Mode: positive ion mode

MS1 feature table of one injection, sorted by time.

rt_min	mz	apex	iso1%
1.43	264.966	6.4e0	-
1.44	135.037	6.6e0	-
1.44	145.015	6.0e0	-
1.45	134.048	2.1e1	-
1.45	228.055	8.1e0	-
1.45	263.963	2.6e1	-
1.45	171.035	7.1e0	-
1.48	320.150	2.8e1	-
1.48	123.013	2.7e1	-
1.48	431.034	1.8e1	-
1.48	304.003	6.2e0	-
1.49	244.995	4.5e1	-
1.49	187.024	4.5e1	-
1.49	231.103	1.3e1	-
1.50	189.125	2.8e1	-
1.50	435.000	2.3e1	-
1.50	445.987	2.2e1	-
1.50	589.072	2.0e1	-
1.50	822.049	1.2e1	-
1.50	886.968	1.0e1	-
1.50	877.943	4.2e0	-
1.51	682.927	3.9e1	-
1.51	435.987	3.7e1	-
1.51	189.046	1.4e1	-
1.51	664.109	1.1e1	-
1.51	391.996	4.5e1	-
1.51	874.948	4.2e1	-
1.51	436.997	2.4e1	-
1.51	106.054	1.6e1	-
1.51	332.118	1.2e1	-
1.52	115.038	7.1e0	-
1.53	187.105	2.4e1	-
1.54	514.134	3.7e1	-
1.56	335.963	3.1e1	-
1.56	201.959	2.4e1	-
1.56	291.964	2.4e1	-
1.56	147.075	1.3e1	-
1.56	346.127	3.6e1	-
1.58	186.976	9.7e0	-
1.58	128.039	6.1e0	-
1.60	230.992	1.8e1	-
1.61	257.139	1.3e1	-
1.62	289.066	2.4e1	-
1.62	158.966	2.2e1	-
1.62	145.057	5.1e0	-
1.62	169.020	1.7e1	-
1.62	102.093	1.6e1	-
1.62	276.002	1.5e1	-
1.62	166.082	8.1e0	-
1.63	365.108	8.1e0	-
1.64	113.964	2.8e1	-
1.64	185.950	1.2e1	-
1.64	645.192	5.1e0	-
1.65	643.170	2.6e1	-
1.65	187.951	9.0e0	-
1.65	673.173	8.1e0	-
1.66	170.084	2.7e1	-
1.67	130.969	1.2e1	-
1.67	308.101	6.1e0	-
1.68	117.942	1.3e1	-
1.68	133.061	6.5e0	-
1.69	102.097	1.6e1	-
1.73	121.069	2.8e1	-
1.73	301.992	1.4e1	-
1.73	182.084	2.8e1	-
1.73	524.197	1.6e1	-
1.73	257.566	6.1e0	-
1.74	175.027	7.1e0	-
1.75	101.026	7.1e0	-
1.76	172.060	8.2e0	-
1.76	308.094	8.1e0	-
1.78	348.076	2.5e1	-
1.78	143.961	1.9e1	-
1.79	190.075	2.2e1	-
1.79	155.012	2.2e1	-
1.79	110.015	6.1e0	-
1.79	540.151	5.1e0	-
1.80	185.013	1.1e1	-
1.81	290.572	3.1e1	-
1.81	279.573	1.2e1	-
1.82	673.187	1.6e1	-
1.82	145.052	1.1e1	-
1.83	360.147	2.4e1	-
1.83	300.117	9.1e0	-
1.83	391.011	9.1e0	-
1.83	316.159	8.1e0	-
1.83	116.069	5.1e0	-
1.83	157.011	4.1e0	-
1.83	225.982	4.1e0	-
1.85	130.969	1.6e1	-
1.86	283.135	1.6e1	-
1.86	525.203	7.1e0	-
1.87	148.055	2.2e1	-
1.87	416.021	1.6e1	-
1.88	102.032	1.6e1	-
1.89	485.115	3.5e1	-
1.89	261.013	2.2e1	-
1.89	673.176	9.4e0	-
1.89	259.051	4.6e1	-
1.89	328.160	4.0e1	-
